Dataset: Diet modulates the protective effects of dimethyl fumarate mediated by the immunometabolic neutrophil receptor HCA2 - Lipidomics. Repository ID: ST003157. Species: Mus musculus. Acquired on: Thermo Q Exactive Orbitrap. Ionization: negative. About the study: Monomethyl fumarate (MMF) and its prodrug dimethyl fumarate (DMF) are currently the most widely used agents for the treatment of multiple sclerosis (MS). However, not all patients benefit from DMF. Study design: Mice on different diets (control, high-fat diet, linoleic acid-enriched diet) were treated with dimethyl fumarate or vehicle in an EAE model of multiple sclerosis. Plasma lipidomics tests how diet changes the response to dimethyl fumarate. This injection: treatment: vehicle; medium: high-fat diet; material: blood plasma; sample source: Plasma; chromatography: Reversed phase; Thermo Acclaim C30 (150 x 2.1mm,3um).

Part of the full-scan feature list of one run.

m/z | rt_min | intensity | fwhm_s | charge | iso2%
728.8631 | 19.53 | 7.4e4 | 68 | - | -
673.8795 | 19.53 | 6.9e4 | 135 | - | -
796.8509 | 19.53 | 6.6e4 | 65 | - | -
684.9184 | 19.53 | 6.4e4 | 66 | - | -
700.9152 | 19.53 | 6.2e4 | 126 | - | -
766.8641 | 19.53 | 6.0e4 | 68 | - | -
648.8568 | 19.53 | 6.0e4 | 84 | - | -
820.8956 | 19.53 | 6.0e4 | 63 | - | -
741.8677 | 19.53 | 5.8e4 | 104 | 1 | -
834.8529 | 19.53 | 4.4e4 | 63 | - | -
802.8202 | 19.53 | 4.3e4 | 62 | - | -
626.8765 | 19.53 | 4.2e4 | 66 | - | -
646.9424 | 19.53 | 4.1e4 | 84 | - | -
712.8923 | 19.53 | 4.0e4 | 68 | - | -
956.8723 | 19.53 | 4.0e4 | 66 | - | -
694.8665 | 19.53 | 4.0e4 | 62 | - | -
1146.8195 | 19.53 | 4.0e4 | 110 | - | -
714.9308 | 19.53 | 3.9e4 | 85 | - | -
1054.7853 | 19.53 | 3.8e4 | 63 | - | -
816.8359 | 19.53 | 3.8e4 | 83 | - | -
830.8434 | 19.53 | 3.7e4 | 68 | - | -
836.8918 | 19.53 | 3.7e4 | 74 | 1 | -
1024.8609 | 19.53 | 3.6e4 | 66 | - | -
898.8312 | 19.53 | 3.6e4 | 65 | - | -
780.8806 | 19.53 | 3.6e4 | 95 | - | -
1064.8153 | 19.58 | 8.9e4 | 122 | - | -
564.9385 | 19.58 | 7.7e4 | 82 | - | -
864.8392 | 19.58 | 6.5e4 | 68 | - | -
752.9070 | 19.58 | 6.1e4 | 93 | - | -
768.9036 | 19.58 | 5.4e4 | 132 | - | -
762.8549 | 19.58 | 4.5e4 | 66 | - | -
994.8228 | 19.62 | 7.3e4 | 13 | 1 | -
452.9235 | 19.66 | 3.5e5 | 64 | 1 | 4
534.9268 | 19.66 | 3.5e5 | 61 | 1 | -
316.9481 | 19.66 | 1.5e5 | 72 | - | -
466.9389 | 19.66 | 1.5e5 | 64 | 1 | -
616.9306 | 19.66 | 8.2e4 | 69 | - | -
1117.8928 | 19.66 | 4.8e4 | 30 | 1 | 33
1014.7423 | 19.66 | 3.5e4 | 13 | - | -
1044.8388 | 19.70 | 1.5e5 | 26 | 1 | -
862.6864 | 19.70 | 1.0e5 | 11 | 1 | -
580.8677 | 19.70 | 7.0e4 | 69 | - | -
548.9426 | 19.70 | 6.7e4 | 61 | - | -
1112.8270 | 19.70 | 3.9e4 | 26 | 1 | -
582.8819 | 19.70 | 3.5e4 | 55 | - | -
602.9152 | 19.75 | 4.5e5 | 69 | 1 | 4
670.9038 | 19.75 | 3.1e5 | 82 | 1 | -
578.8706 | 19.75 | 2.3e5 | 69 | - | -
384.9360 | 19.75 | 1.5e5 | 72 | - | -
632.9272 | 19.75 | 8.1e4 | 124 | - | -
496.9503 | 19.75 | 5.4e4 | 74 | - | -
562.8999 | 19.75 | 4.7e4 | 69 | - | -
837.0800 | 19.75 | 4.4e4 | 149 | - | -
469.9137 | 19.75 | 3.9e4 | 58 | - | -
398.9514 | 19.75 | 3.7e4 | 64 | - | -
565.5583 | 19.75 | 3.7e4 | 172 | 1 | -
1449.9796 | 19.75 | 3.5e4 | 35 | 1 | -
1070.8531 | 19.84 | 5.9e4 | 16 | 1 | -
533.5310 | 19.89 | 6.5e4 | 11 | - | -
976.8372 | 19.93 | 1.1e5 | 13 | 1 | -
848.7727 | 19.93 | 5.0e4 | 11 | 1 | -
1160.8921 | 19.93 | 4.4e4 | 16 | - | -
924.8029 | 19.93 | 3.6e4 | 13 | - | -
1092.9038 | 19.97 | 1.5e5 | 16 | - | -
1118.9212 | 19.97 | 7.4e4 | 13 | - | -
973.7514 | 19.97 | 6.1e4 | 11 | 1 | -
1066.8889 | 20.02 | 1.5e5 | 13 | 1 | 33
1134.8750 | 20.02 | 3.7e4 | 8 | 1 | 31
510.8825 | 20.06 | 1.8e5 | 67 | 1 | 32
592.8863 | 20.06 | 9.4e4 | 69 | - | -
537.9024 | 20.06 | 9.4e4 | 87 | - | -
565.1268 | 20.06 | 8.8e4 | 68 | - | -
1046.8530 | 20.06 | 8.6e4 | 27 | 1 | 26
633.1149 | 20.06 | 7.8e4 | 75 | 1 | -
701.1029 | 20.06 | 6.3e4 | 76 | - | -
524.8983 | 20.06 | 6.0e4 | 67 | - | -
442.8947 | 20.06 | 5.2e4 | 61 | - | -
568.8413 | 20.06 | 3.9e4 | 69 | - | -
950.8175 | 20.06 | 3.8e4 | 13 | 1 | -
1187.8953 | 20.11 | 5.9e4 | 21 | 1 | 31
970.8503 | 20.11 | 5.3e4 | 11 | 1 | -
1255.8806 | 20.11 | 3.5e4 | 19 | 1 | -
1119.9074 | 20.15 | 2.2e5 | 24 | 1 | 31
1425.9800 | 20.15 | 6.3e4 | 22 | 1 | -
1399.9642 | 20.15 | 4.6e4 | 16 | 1 | -
1093.8947 | 20.19 | 1.5e5 | 32 | 1 | 26
949.7516 | 20.19 | 8.9e4 | 16 | 1 | -
1451.9936 | 20.19 | 6.7e4 | 36 | 1 | -
923.7356 | 20.19 | 4.1e4 | 11 | 1 | -
1022.8531 | 20.19 | 4.0e4 | 19 | - | -
1161.8831 | 20.19 | 3.8e4 | 30 | 1 | -
519.1498 | 20.19 | 3.5e4 | 127 | - | -
362.1667 | 20.24 | 1.6e5 | 98 | - | -
1002.8524 | 20.24 | 4.8e4 | 11 | 1 | -
1080.9037 | 20.28 | 5.5e4 | 14 | - | -
927.7541 | 20.33 | 4.9e4 | 13 | - | -
978.8502 | 20.38 | 6.0e5 | 12 | 1 | -
925.7509 | 20.38 | 1.7e5 | 16 | - | -
352.8532 | 20.38 | 1.1e5 | 10 | - | -
438.0980 | 20.38 | 1.1e5 | 10 | 1 | -
1390.0509 | 20.38 | 1.1e5 | 15 | 1 | 38
366.8686 | 20.38 | 9.9e4 | 10 | - | -
899.7354 | 20.38 | 9.4e4 | 10 | 1 | 27
420.8408 | 20.38 | 7.4e4 | 10 | - | -
975.7662 | 20.38 | 5.4e4 | 10 | 1 | -
428.0698 | 20.38 | 5.1e4 | 71 | - | -
434.8564 | 20.38 | 4.2e4 | 10 | - | -
571.8493 | 20.38 | 3.9e4 | 10 | - | -
1074.8813 | 20.42 | 3.5e4 | 17 | 1 | -
361.1634 | 20.45 | 7.7e5 | 98 | - | -
952.8350 | 20.45 | 4.8e5 | 12 | 1 | -
593.5884 | 20.45 | 4.5e4 | 78 | 1 | -
1094.9197 | 20.49 | 2.3e5 | 12 | - | -
1162.9074 | 20.49 | 6.3e4 | 12 | - | -
1107.9069 | 20.49 | 4.9e4 | 28 | 1 | -
1401.9788 | 20.49 | 4.2e4 | 17 | 1 | -
902.8184 | 20.49 | 4.0e4 | 17 | 1 | -
942.8053 | 20.49 | 3.5e4 | 12 | 1 | -
588.8983 | 20.53 | 7.7e5 | 16 | 1 | 4
520.9104 | 20.53 | 7.5e5 | 18 | 1 | -
656.8861 | 20.53 | 4.1e5 | 13 | 1 | 4
602.9140 | 20.53 | 3.4e5 | 16 | 1 | -
452.9229 | 20.53 | 3.0e5 | 18 | - | -
534.9261 | 20.53 | 2.8e5 | 18 | 1 | -
928.8358 | 20.53 | 2.6e5 | 13 | 1 | -
724.8735 | 20.53 | 2.3e5 | 13 | 1 | -
670.9018 | 20.53 | 1.6e5 | 13 | 1 | -
378.1533 | 20.53 | 1.5e5 | 18 | 1 | -
578.8695 | 20.53 | 1.5e5 | 16 | - | -
510.8815 | 20.53 | 1.5e5 | 16 | - | -
738.8892 | 20.53 | 1.2e5 | 13 | 1 | -
792.8610 | 20.53 | 1.2e5 | 18 | - | -
384.9353 | 20.53 | 1.2e5 | 16 | - | -
466.9383 | 20.53 | 1.2e5 | 18 | - | -
1427.9948 | 20.53 | 1.2e5 | 20 | 1 | -
316.9475 | 20.53 | 1.1e5 | 18 | - | -
497.1385 | 20.53 | 1.0e5 | 20 | - | -
646.8572 | 20.53 | 1.0e5 | 16 | - | -
1454.0090 | 20.53 | 9.9e4 | 23 | 1 | -
429.1509 | 20.53 | 9.2e4 | 86 | - | -
565.1259 | 20.53 | 9.1e4 | 18 | 1 | -
806.8766 | 20.53 | 8.9e4 | 18 | - | -
860.8487 | 20.53 | 8.7e4 | 16 | 1 | -
714.8447 | 20.53 | 7.5e4 | 18 | - | -
633.1138 | 20.53 | 7.2e4 | 18 | 1 | -
616.9295 | 20.53 | 7.0e4 | 13 | - | -
564.9369 | 20.53 | 6.2e4 | 13 | - | -
701.1014 | 20.53 | 6.0e4 | 21 | - | -
537.9008 | 20.53 | 5.8e4 | 13 | - | -
874.8643 | 20.53 | 5.8e4 | 18 | - | -
592.8849 | 20.53 | 5.7e4 | 21 | - | -
580.8668 | 20.53 | 5.6e4 | 21 | - | -
512.8785 | 20.53 | 5.2e4 | 13 | - | -
524.8973 | 20.53 | 5.2e4 | 16 | - | -
918.8072 | 20.53 | 5.0e4 | 18 | 1 | 42
605.8889 | 20.53 | 4.8e4 | 13 | - | -
782.8321 | 20.53 | 4.8e4 | 20 | - | -
630.8864 | 20.53 | 4.6e4 | 13 | - | -
632.9249 | 20.53 | 4.6e4 | 13 | - | -
548.9420 | 20.53 | 4.5e4 | 18 | - | -
660.8727 | 20.53 | 4.1e4 | 13 | - | -
409.3113 | 20.53 | 4.0e4 | 133 | - | -
1449.9762 | 20.53 | 4.0e4 | 18 | 1 | -
496.9494 | 20.53 | 3.9e4 | 18 | - | -
850.8203 | 20.53 | 3.8e4 | 21 | - | -
442.8940 | 20.53 | 3.7e4 | 13 | - | -
648.8548 | 20.53 | 3.6e4 | 13 | - | -
1064.8115 | 20.53 | 3.6e4 | 16 | - | -
607.6041 | 20.53 | 3.6e4 | 82 | - | -
684.9169 | 20.53 | 3.5e4 | 23 | - | -
393.1719 | 20.53 | 3.5e4 | 101 | - | -
945.8280 | 20.53 | 3.5e4 | 13 | - | -
1257.8952 | 20.57 | 6.7e4 | 16 | 1 | 29
1393.8697 | 20.57 | 4.1e4 | 13 | 1 | -
1189.9089 | 20.62 | 1.2e5 | 23 | 1 | -
1163.8956 | 20.62 | 9.5e4 | 23 | 1 | -
998.8774 | 20.62 | 7.3e4 | 14 | - | -
1231.8810 | 20.62 | 5.3e4 | 18 | 1 | -
1325.8825 | 20.62 | 4.4e4 | 16 | 1 | 30
966.8502 | 20.67 | 3.4e5 | 13 | 1 | 24
1108.9338 | 20.67 | 5.6e4 | 10 | - | -
974.8765 | 20.67 | 3.7e4 | 16 | 1 | -
1121.9215 | 20.71 | 4.5e5 | 26 | 1 | -
1095.9079 | 20.71 | 4.1e5 | 26 | 1 | 27
293.1758 | 20.71 | 2.0e5 | 117 | 1 | -
1069.8892 | 20.71 | 8.3e4 | 19 | 1 | 26
951.7660 | 20.71 | 6.9e4 | 19 | 1 | -
977.7814 | 20.71 | 5.0e4 | 13 | - | -
901.7504 | 20.76 | 2.6e5 | 8 | 1 | -
1004.8649 | 20.76 | 7.9e4 | 13 | 1 | -
942.8508 | 20.80 | 9.7e4 | 34 | 1 | -
930.8503 | 20.84 | 2.1e5 | 19 | 1 | -
1430.0059 | 20.84 | 6.6e4 | 34 | 1 | 43
961.7869 | 20.84 | 5.8e4 | 11 | - | -
1480.0231 | 20.84 | 5.3e4 | 21 | 1 | 43
904.8347 | 20.89 | 1.3e5 | 11 | 1 | 26
1456.0254 | 20.89 | 1.2e5 | 19 | 1 | -
970.8364 | 20.89 | 7.5e4 | 19 | 1 | 47
520.9103 | 20.93 | 7.9e5 | 11 | 1 | 4
956.8663 | 20.93 | 4.8e5 | 14 | 1 | -
